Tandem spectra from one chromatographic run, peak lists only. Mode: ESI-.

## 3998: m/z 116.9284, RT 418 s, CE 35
strong (>30%): 99.9254 116.9282
medium (5-30%): 66.9423 73.0290

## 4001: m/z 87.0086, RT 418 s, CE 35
strong (>30%): 61.6521 77.3790 79.5172 87.0083

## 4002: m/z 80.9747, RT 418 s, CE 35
strong (>30%): 61.2825 66.4219 67.0238

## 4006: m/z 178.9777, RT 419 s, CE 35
strong (>30%): 90.9977 111.0664 134.9875
medium (5-30%): 70.9040

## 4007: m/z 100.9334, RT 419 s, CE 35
strong (>30%): 50.8948 53.2592 55.3227 58.7240 62.3155 98.8820

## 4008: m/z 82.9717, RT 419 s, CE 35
strong (>30%): 50.5364 56.3267 57.1622 77.1395 78.9444 80.0798 80.4548

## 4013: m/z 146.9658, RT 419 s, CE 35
strong (>30%): 61.9881

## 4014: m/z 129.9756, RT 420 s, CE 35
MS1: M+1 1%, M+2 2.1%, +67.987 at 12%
strong (>30%): 61.9881

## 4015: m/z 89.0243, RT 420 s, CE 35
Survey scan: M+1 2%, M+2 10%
strong (>30%): 89.0241
medium (5-30%): 55.5326 58.2975 66.5496 69.0430 73.3093 81.4877 82.5875 87.4341

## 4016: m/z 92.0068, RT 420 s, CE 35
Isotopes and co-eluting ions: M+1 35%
strong (>30%): 53.4746 59.5924 60.9242 63.5050 69.0988

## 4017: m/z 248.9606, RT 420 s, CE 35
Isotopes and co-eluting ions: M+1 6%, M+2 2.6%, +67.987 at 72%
strong (>30%): 112.9853
medium (5-30%): 80.1006 90.1170 92.9196 136.9093

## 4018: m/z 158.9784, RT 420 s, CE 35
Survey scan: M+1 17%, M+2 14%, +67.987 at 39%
strong (>30%): 102.9884 130.9833
medium (5-30%): 67.9424 68.9952 86.9932 147.9403

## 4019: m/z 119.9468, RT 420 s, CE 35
strong (>30%): 61.9881
medium (5-30%): 51.7598 58.6326 63.9471 66.8163 67.3309 74.8728 77.1291 83.3270 109.3903

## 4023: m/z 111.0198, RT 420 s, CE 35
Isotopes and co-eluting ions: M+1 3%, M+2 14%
strong (>30%): 51.8355 52.5501 59.3161 73.4392 84.3864 96.0407 111.0196

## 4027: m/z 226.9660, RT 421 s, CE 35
strong (>30%): 92.9953 102.9883 130.9832 142.9922 158.9778 162.9984
medium (5-30%): 74.0711 134.0855 185.9699

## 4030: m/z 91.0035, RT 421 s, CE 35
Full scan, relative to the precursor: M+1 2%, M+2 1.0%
strong (>30%): 51.2632 51.7952 56.8605 74.6292 80.0653

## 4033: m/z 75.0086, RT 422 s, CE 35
strong (>30%): 75.0085
medium (5-30%): 55.4744 63.6031 64.7752 69.2609 69.6254 70.9531 71.7143

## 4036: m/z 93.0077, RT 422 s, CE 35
strong (>30%): 52.3687 53.7029 58.5902 59.7788 61.1368 69.0441 70.5014 84.5580

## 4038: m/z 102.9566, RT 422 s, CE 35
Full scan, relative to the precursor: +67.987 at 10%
strong (>30%): 51.6708 57.8630 60.5237 61.6338 61.6357 92.6721

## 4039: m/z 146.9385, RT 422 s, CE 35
strong (>30%): 61.9881

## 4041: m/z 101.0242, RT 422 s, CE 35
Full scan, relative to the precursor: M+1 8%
strong (>30%): 55.7936 57.0342 75.4786 81.5150 83.5228

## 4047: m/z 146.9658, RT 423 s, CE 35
strong (>30%): 61.9881

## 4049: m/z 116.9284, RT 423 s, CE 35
strong (>30%): 99.9255 116.9282
medium (5-30%): 73.0290
weak (<5%): 77.9428

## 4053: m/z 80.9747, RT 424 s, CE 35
strong (>30%): 60.0084 62.7262

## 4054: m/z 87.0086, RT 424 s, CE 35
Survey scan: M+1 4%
strong (>30%): 52.9932 58.0038 58.0294 80.8780 87.0082

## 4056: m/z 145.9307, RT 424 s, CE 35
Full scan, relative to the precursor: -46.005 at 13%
strong (>30%): 61.9879 110.9029
medium (5-30%): 55.2959 60.4613 78.1238 87.9871 94.2727 119.4296

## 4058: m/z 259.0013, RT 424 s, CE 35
strong (>30%): 61.9879 102.9484 146.9382 154.9921
medium (5-30%): 58.9586 71.1043 82.9324 146.9610 174.9980 191.9458

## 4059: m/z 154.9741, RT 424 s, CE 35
strong (>30%): 66.9941 110.9838
medium (5-30%): 101.8738 144.1803

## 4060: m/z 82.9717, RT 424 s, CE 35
strong (>30%): 54.5344 56.0477 56.9039 57.7988 61.3038 64.3379 69.1233 69.4853 70.1348 70.1710

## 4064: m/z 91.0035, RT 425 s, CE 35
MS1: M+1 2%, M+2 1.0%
strong (>30%): 62.3736 63.4708 66.2558 67.9741 79.5578 80.8852 87.1822 88.5722

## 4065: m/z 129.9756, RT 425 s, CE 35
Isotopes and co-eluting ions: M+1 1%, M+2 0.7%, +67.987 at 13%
strong (>30%): 61.9881

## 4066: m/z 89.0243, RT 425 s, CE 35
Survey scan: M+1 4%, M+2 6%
strong (>30%): 89.0241
medium (5-30%): 55.5026 57.8203 58.7716 59.5740 62.2806 66.8199 69.5859 74.7052

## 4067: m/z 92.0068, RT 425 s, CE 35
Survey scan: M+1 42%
strong (>30%): 53.7020 56.0459 57.0911 57.3130 60.4865 63.0441 64.2846 69.8521 90.4219

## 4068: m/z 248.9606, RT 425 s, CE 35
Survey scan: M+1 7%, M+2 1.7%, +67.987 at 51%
strong (>30%): 112.9853
medium (5-30%): 92.9196 102.8502 136.9093 196.9261

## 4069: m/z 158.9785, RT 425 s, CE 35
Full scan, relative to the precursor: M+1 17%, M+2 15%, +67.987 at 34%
strong (>30%): 102.9883 130.9833
medium (5-30%): 63.9470 68.9954 107.9540 112.9848 135.0609 143.8890

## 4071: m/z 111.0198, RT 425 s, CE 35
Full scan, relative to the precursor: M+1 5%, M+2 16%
strong (>30%): 68.0051 73.8786 79.9570 111.0196

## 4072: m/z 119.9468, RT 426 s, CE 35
strong (>30%): 61.9881
medium (5-30%): 55.4547 60.0338

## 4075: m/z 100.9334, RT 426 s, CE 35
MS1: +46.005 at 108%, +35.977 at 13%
strong (>30%): 50.7007 51.4582 52.4097 58.2975 58.7385 63.9984 76.6465 88.1537 91.9347

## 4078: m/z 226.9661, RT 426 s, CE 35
strong (>30%): 92.9954 102.9882 130.9833 142.9923 158.9780 162.9983
medium (5-30%): 69.0968 91.0894 114.9880 160.0933

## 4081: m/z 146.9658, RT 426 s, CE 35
strong (>30%): 61.9881

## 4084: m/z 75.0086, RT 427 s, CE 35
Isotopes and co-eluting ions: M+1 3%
strong (>30%): 75.0084
medium (5-30%): 62.3826 71.8029 71.8051

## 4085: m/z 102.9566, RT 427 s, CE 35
strong (>30%): 53.3653 58.6553 89.8553 100.5752

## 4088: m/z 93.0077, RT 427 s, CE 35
strong (>30%): 50.7061 52.0530 68.8956 69.7036 71.2168 81.5947 85.2368

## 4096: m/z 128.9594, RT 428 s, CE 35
strong (>30%): 52.2429 78.9933 85.0291 94.6566 98.9387 107.4717 123.2687

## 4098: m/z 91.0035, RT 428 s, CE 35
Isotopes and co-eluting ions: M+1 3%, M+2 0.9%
strong (>30%): 56.2793 63.6928 67.8360

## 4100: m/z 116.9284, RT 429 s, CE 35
strong (>30%): 99.9255 116.9282
medium (5-30%): 73.0289
weak (<5%): 108.8663

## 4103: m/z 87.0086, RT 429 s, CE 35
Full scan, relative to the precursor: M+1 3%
strong (>30%): 50.7756 51.0047 55.7203 56.3728 67.3211 67.4431

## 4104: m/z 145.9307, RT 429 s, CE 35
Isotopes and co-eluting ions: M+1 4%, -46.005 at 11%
strong (>30%): 61.9879
medium (5-30%): 60.4439 66.9543 78.7429 80.9860 84.3286 118.5446

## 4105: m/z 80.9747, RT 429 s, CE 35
strong (>30%): 54.4695 60.2937 60.7510 66.9418 68.5629

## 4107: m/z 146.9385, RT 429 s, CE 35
strong (>30%): 61.9881

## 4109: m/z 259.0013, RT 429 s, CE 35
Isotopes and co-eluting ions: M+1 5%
strong (>30%): 61.9881 102.9485 146.9382 154.9922 174.9984
medium (5-30%): 58.9587 213.8597 230.2358 245.1796 256.9924

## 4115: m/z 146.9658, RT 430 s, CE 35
strong (>30%): 61.9881

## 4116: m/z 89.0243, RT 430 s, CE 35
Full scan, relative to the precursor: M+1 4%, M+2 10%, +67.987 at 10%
strong (>30%): 89.0241
medium (5-30%): 51.6604 55.8579 69.8748 74.2297 76.7386 84.5897

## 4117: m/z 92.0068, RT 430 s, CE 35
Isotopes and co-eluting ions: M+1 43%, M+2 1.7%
strong (>30%): 53.2406 60.8853 68.4695 72.1329 74.8756 76.8540 77.6434 79.0165

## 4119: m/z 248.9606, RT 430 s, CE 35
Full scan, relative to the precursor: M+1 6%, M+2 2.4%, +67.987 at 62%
strong (>30%): 112.9853
medium (5-30%): 69.9535 92.9195
weak (<5%): 60.0524 136.9093 180.1230 224.2183

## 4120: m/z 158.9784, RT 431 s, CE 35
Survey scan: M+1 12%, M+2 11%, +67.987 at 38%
strong (>30%): 102.9884 130.9834
medium (5-30%): 65.0360 68.9955 118.9440

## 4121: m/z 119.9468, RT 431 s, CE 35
strong (>30%): 61.9881
medium (5-30%): 63.9543 64.0212 105.0670 113.0440

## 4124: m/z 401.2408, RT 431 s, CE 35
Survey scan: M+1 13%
strong (>30%): 61.9881 129.9756
medium (5-30%): 112.9851
weak (<5%): 64.0228 64.0789 102.0151

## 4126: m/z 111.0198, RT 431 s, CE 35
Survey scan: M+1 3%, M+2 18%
strong (>30%): 53.9998 56.0196 70.9787 79.9569 109.0494 109.0534 111.0193

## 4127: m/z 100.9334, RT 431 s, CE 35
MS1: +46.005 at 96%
strong (>30%): 65.3886 77.1439 93.0980 97.9074

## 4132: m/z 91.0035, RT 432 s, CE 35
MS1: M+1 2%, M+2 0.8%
strong (>30%): 53.0431 53.0657 54.0753 62.9160 74.0908

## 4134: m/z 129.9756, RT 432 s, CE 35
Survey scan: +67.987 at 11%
strong (>30%): 61.9881

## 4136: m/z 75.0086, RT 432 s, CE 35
strong (>30%): 75.0084
medium (5-30%): 53.2461 55.4487 72.9927

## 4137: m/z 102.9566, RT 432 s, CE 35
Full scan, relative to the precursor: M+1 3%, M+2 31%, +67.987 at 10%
strong (>30%): 55.9140 56.9121 61.0499 70.0588 78.9882 85.9186 86.9767 89.1042 92.9289 100.0713

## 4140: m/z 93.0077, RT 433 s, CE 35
strong (>30%): 50.3584 56.4181 69.1245 74.8828 76.7499 77.1464 77.5368 80.5731 80.6244 82.3412

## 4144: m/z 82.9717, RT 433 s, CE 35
strong (>30%): 50.6728 55.9787

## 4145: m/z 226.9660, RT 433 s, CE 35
strong (>30%): 92.9952 102.9881 130.9833 142.9919 162.9983
medium (5-30%): 86.9933 114.9883 123.0465 158.9784

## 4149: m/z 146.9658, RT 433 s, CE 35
strong (>30%): 61.9881

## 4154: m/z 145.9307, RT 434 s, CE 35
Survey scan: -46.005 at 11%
strong (>30%): 61.9879 143.2197
medium (5-30%): 50.7209 50.8462 51.2951 58.7703 67.0904 89.4648 97.3161 112.0404

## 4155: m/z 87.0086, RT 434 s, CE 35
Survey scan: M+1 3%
strong (>30%): 64.0907 66.4184 67.0104 87.0082

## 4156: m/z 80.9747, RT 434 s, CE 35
strong (>30%): 50.3900 65.1603

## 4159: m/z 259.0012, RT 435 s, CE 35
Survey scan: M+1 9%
strong (>30%): 61.9880 102.9485 146.9382 154.9921 174.9985
medium (5-30%): 51.9843 53.0528 78.9589 170.0965 221.8426

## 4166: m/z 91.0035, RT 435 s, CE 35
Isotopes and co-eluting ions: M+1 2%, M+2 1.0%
strong (>30%): 56.6221 59.4735 75.1943

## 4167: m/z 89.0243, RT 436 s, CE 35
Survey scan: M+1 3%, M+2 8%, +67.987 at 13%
strong (>30%): 89.0242
medium (5-30%): 54.4074 54.5031 57.8146 71.0139 73.6631

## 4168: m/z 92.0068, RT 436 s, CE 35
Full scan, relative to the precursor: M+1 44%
strong (>30%): 63.8691 65.0141 65.2584 69.7874 76.5813 88.9111

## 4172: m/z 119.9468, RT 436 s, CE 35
strong (>30%): 61.9880
medium (5-30%): 52.5860 56.2509 56.2897 74.2026 102.4458 108.7840

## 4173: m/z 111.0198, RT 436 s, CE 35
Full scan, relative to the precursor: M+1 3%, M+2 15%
strong (>30%): 55.0751 60.0885 61.8960 64.0291 111.0194

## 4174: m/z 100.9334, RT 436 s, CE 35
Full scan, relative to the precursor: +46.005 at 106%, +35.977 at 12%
strong (>30%): 54.8587 58.9137 59.4027 77.2396

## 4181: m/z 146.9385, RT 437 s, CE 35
strong (>30%): 61.9881

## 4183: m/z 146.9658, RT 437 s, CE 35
strong (>30%): 61.9881

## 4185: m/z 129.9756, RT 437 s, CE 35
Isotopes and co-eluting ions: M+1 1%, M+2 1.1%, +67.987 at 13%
strong (>30%): 61.9881

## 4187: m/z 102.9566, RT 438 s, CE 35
strong (>30%): 55.4208 58.5463 59.3802 61.1196 63.8700 91.6768 95.5712 101.0152

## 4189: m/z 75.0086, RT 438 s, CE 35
strong (>30%): 75.0085
medium (5-30%): 64.0555 68.6279

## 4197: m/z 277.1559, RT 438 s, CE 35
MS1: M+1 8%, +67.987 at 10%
strong (>30%): 61.9879 65.1257 107.6455 112.4471 122.4136 161.3168 199.1181 199.4872 213.6004 277.1566

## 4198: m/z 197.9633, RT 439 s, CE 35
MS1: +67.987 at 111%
strong (>30%): 61.9881
medium (5-30%): 129.9754
weak (<5%): 120.0993 140.8708

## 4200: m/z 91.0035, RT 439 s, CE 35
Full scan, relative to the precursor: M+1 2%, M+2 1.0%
strong (>30%): 51.7764 52.5226 52.8351 55.6189 55.6271 65.3300 67.7450 76.2785

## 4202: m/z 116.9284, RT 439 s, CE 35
strong (>30%): 99.9255 116.9282
medium (5-30%): 73.0290 104.0226
weak (<5%): 60.0850

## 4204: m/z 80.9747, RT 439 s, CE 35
strong (>30%): 55.9690 69.9305 74.8273

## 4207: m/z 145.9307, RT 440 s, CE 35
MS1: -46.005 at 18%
strong (>30%): 61.9879
medium (5-30%): 50.5483 57.5351 62.4428 63.0768 77.1384 105.3115 109.5123 122.6406 144.2150

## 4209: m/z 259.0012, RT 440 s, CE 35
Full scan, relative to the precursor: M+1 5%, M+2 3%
strong (>30%): 61.9880 102.9484 146.9381 154.9923 174.9983
medium (5-30%): 58.9586

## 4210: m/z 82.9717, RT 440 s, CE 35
strong (>30%): 59.8953 59.9887 72.0326 77.0057

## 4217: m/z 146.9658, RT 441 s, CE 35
strong (>30%): 61.9881

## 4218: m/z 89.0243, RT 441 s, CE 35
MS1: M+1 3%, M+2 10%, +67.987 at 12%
strong (>30%): 89.0242
medium (5-30%): 60.4522 70.2431 81.9411 87.2698

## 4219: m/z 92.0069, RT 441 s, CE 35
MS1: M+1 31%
strong (>30%): 53.6921 59.7316 75.8151

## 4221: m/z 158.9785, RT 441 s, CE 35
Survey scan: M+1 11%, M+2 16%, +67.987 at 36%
strong (>30%): 102.9883 130.9832
medium (5-30%): 63.9171 68.9953 86.9934 100.8997 123.8517

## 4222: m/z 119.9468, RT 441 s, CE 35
strong (>30%): 61.9880
medium (5-30%): 72.1059 92.9724 101.9605

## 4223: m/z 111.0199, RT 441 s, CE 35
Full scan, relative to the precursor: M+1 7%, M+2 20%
strong (>30%): 52.1677 52.4530 56.1131 57.2399 60.5641 74.3391 78.9589 84.0796 95.7383 111.0195

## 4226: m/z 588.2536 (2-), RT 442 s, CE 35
strong (>30%): 112.9852 166.0618 314.1832 579.2474 579.7487 588.2529
medium (5-30%): 248.9601 338.1107 343.1298 344.1949

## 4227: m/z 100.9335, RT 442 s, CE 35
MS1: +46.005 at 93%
strong (>30%): 56.0196 64.9188 71.0072

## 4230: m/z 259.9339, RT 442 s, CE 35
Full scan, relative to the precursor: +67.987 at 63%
strong (>30%): 61.9881 191.9456
medium (5-30%): 105.8644 154.9927 159.8818 162.8490 163.0123 190.7747 223.1233 250.2454

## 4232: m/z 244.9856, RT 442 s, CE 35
strong (>30%): 149.9917 180.9889
medium (5-30%): 61.9880 81.0846 82.0245 87.0149 149.9771 149.9843 215.0560 226.2173

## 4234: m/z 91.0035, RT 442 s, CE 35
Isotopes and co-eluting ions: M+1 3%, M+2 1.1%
strong (>30%): 58.6011 60.7002 63.2658 66.1973 68.8307 74.1188

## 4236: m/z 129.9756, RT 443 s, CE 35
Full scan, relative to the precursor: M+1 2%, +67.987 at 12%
strong (>30%): 61.9881

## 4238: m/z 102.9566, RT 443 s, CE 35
strong (>30%): 51.9942 56.9411 62.0685 94.0171

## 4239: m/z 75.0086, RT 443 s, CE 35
strong (>30%): 75.0084
medium (5-30%): 50.5761 50.7685 54.2090 54.3026 56.5653 57.3272 58.5498 61.2095

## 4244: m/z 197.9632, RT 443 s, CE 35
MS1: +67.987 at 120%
strong (>30%): 61.9881
medium (5-30%): 173.5562
weak (<5%): 51.8932 65.3174 66.4771 129.9750 155.7437 163.4588 166.6140 181.6665

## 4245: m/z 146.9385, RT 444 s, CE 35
strong (>30%): 61.9881

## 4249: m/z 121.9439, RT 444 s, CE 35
strong (>30%): 61.9881 94.0294

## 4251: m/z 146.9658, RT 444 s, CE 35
strong (>30%): 61.9881

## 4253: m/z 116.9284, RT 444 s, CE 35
strong (>30%): 99.9255 116.9283
medium (5-30%): 73.0290 98.0663

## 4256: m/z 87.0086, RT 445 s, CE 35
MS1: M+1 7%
strong (>30%): 50.7502 57.4764 72.6752 73.6576 81.1520 87.0084

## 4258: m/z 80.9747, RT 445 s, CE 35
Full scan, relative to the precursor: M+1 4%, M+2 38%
strong (>30%): 52.4303 64.0311

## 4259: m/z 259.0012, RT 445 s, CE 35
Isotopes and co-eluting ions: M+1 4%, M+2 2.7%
strong (>30%): 102.9483 146.9382 154.9922 174.9983
medium (5-30%): 58.9586 61.9881 93.0508 96.9691 170.9881 191.9459

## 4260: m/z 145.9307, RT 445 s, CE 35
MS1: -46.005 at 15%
strong (>30%): 61.9879
medium (5-30%): 59.6379 76.2483 80.8770 83.0499 105.8025 114.1954 125.5329 139.7936

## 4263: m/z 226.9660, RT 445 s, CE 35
strong (>30%): 92.9955 102.9882 130.9832 142.9923 158.9781 162.9982

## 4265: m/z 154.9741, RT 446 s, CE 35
strong (>30%): 66.9941 110.9839
medium (5-30%): 76.9940 102.0572 106.9308

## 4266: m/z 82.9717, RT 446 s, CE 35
strong (>30%): 57.6810 69.6878

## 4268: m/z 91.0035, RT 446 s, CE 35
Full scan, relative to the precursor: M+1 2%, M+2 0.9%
strong (>30%): 53.3752 58.2631 60.5567 61.1485 61.7059 63.2473 68.8281 83.4378 86.5626 87.9600

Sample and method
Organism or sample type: Vibrio cholerae
Mass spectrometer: Thermo Fusion Orbitrap
Study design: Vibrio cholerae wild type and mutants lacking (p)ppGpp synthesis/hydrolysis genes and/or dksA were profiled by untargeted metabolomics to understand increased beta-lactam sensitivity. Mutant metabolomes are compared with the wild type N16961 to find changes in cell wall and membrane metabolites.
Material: bacterial cells
Strain: N16961 background
Method: rp neg
Run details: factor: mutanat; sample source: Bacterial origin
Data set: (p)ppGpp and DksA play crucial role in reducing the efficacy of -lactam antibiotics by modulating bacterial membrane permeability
